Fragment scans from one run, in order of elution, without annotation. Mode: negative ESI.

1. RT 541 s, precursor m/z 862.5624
Strong: 60.9931 213.0141 254.1315 356.9445 450.4493 517.5206 541.8926

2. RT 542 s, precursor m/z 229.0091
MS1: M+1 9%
Strong: 229.0090

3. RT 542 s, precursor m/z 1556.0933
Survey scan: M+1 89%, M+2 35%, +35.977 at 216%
Strong: 253.2172 279.2330 740.5273
Weak: 168.0424 701.7354 712.9926

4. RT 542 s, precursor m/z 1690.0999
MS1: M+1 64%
Strong: 152.9951 223.0019 241.0117 281.2483 302.2373 303.2336 883.5348 884.5323
Weak: 221.0683 224.6158 255.2331 259.0240 282.2527 298.4783 304.2390 417.2420 609.5464 713.1262

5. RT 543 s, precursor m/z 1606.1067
Strong: 253.2171 279.2329 303.2328
Weak: 168.0423 259.2429 740.5215 790.5391

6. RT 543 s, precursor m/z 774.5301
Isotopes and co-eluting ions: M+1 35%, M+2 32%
Strong: 227.2010 279.2330 302.1913
Weak: 61.0014 61.0042 150.8798 225.9387 253.0267 712.8755

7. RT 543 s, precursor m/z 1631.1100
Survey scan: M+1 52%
Strong: 255.2333 279.2324 301.2178 303.2325 304.2366
Weak: 168.0422 179.2282 197.3284 203.2530 253.2175 256.2345 259.2432 480.3080 524.0593 713.0917 764.5156 790.5342 791.5358

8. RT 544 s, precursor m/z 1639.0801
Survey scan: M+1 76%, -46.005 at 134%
Strong: 152.9950 241.0119 255.2333 281.2491 302.2426 303.2324 713.1966 883.5347
Weak: 142.5540 156.6291 214.9277 223.0010 405.4833 417.2422 458.6727 636.1982 858.5213 1264.4385

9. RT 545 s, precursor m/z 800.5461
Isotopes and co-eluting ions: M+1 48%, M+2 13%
Strong: 253.2171 279.2325
Weak: 60.9937 60.9969 264.7694 269.9266

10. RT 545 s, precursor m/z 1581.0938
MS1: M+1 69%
Strong: 253.2175 255.2331 279.2328 301.2172
Weak: 143.4176 162.4648 168.0423 191.2098 254.2199 256.2356 280.2372 372.0394 379.7725 478.2952 704.9458 740.5273 741.5217 764.5224

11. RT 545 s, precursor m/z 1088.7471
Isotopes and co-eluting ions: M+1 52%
Strong: 101.0709 143.1180 155.0827 157.8407 186.1242 190.9977 194.9695 197.1286 203.9939 256.2049 439.9225 681.1465 704.8598 1088.7458

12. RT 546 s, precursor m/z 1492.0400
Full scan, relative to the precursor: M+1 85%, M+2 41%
Strong: 253.2175 303.2333
Weak: 140.0111 196.0367 239.7674 253.1877 259.2432 450.2640 710.4964 736.4894

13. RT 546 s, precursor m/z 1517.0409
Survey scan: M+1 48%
Strong: 253.2176 303.2328 304.2362
Weak: 140.0109 175.7256 196.0374 254.2220 255.2343 259.2438 272.8124 281.2268 450.2630 553.7718 736.4964 737.5032 1080.7404

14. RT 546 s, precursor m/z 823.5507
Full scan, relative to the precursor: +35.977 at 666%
Strong: 60.9948 281.2488 331.2638
Weak: 60.9978 435.7769

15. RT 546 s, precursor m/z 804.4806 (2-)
Strong: 60.9921 168.0407 253.2170 259.2432 303.2324 303.9181 332.9072 702.9500

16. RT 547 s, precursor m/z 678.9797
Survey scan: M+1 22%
Strong: 166.9917
Weak: 60.9969 157.8167 274.1328 314.9860 509.3926 678.9814

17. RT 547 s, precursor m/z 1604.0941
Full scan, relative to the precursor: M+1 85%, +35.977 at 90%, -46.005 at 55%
Strong: 255.2329 301.2171 764.5182
Weak: 138.2271 146.4378 150.5922 257.2268 682.6409 712.4590

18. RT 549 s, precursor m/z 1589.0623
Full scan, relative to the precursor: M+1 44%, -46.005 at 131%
Strong: 152.9949 241.0119 255.2328 279.2328 391.2263 833.5114
Weak: 158.3725 184.5285 223.0041 256.2372 332.0011 390.1769 555.2722 706.5536 852.6975

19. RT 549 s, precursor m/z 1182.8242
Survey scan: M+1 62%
Strong: 257.8488 381.6780 430.8610 613.3087 858.9999

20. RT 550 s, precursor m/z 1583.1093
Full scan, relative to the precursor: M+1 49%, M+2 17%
Strong: 279.2331
Weak: 253.2173 280.2363 740.5240 741.5224 766.5364 767.5368

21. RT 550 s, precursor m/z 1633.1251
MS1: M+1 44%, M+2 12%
Strong: 279.2330 303.2330
Weak: 168.0423 224.0700 259.2425 280.2360 281.2469 301.2151 302.1919 304.2365 504.3124 766.5372 767.5418 790.5385 791.5406 895.0219

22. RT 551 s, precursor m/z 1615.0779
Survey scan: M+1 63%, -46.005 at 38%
Strong: 152.9945 241.0114 255.2329 279.2328 833.5200
Weak: 148.2094 218.8207 223.0016 281.2484 325.7026 391.2286 553.2776

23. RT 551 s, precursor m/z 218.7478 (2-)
Strong: 55.4964 60.5228 60.6468 94.0353 112.4556 132.9898 154.9913 166.3094 170.9866 178.9918 198.9805 198.9990
Weak: 96.0093

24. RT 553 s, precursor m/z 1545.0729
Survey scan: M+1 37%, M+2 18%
Strong: 279.2331 303.2330 304.2367
Weak: 140.0107 196.0375 218.5632 259.2426 280.2370 476.2787 762.5033 763.5074

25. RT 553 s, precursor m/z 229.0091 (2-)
Strong: 229.0091
Weak: 230.0124

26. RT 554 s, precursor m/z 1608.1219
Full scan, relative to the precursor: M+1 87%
Strong: 279.2332
Weak: 766.5400

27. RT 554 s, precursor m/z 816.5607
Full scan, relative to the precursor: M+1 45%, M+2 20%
Strong: 279.2330 303.2330 305.2498
Weak: 60.9921 60.9952 78.9579 84.9953 146.9601 168.0429 259.2432 526.5286 589.5598 703.0561

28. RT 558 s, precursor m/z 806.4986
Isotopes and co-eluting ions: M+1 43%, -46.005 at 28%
Strong: 78.9580 152.9950 255.2332
Weak: 61.0011 61.0040 139.9623 284.8272 302.1857 307.1156 327.2315 365.0358 391.2266 710.5795

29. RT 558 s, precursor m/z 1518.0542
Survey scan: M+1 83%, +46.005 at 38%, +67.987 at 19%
Strong: 255.2328 279.2333 301.2188 303.2329
Weak: 133.8081 169.8634 191.2674 196.0384 253.2172 257.2273 302.1901 414.5309 579.5649 736.4951 762.5073 833.3331 1467.5720 1475.1349

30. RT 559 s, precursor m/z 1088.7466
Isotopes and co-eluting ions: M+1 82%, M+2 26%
Strong: 101.0709 129.1022 143.1181 155.0818 197.1293 256.2042 261.9509 334.7214 403.3912 421.0725 436.9963 1088.7507

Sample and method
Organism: Mus musculus
Mass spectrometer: Thermo Q Exactive HF-X Orbitrap
Genotype: wild type
Method: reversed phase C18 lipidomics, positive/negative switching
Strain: C57BL/6J
Extract: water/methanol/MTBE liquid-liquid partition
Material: liver
This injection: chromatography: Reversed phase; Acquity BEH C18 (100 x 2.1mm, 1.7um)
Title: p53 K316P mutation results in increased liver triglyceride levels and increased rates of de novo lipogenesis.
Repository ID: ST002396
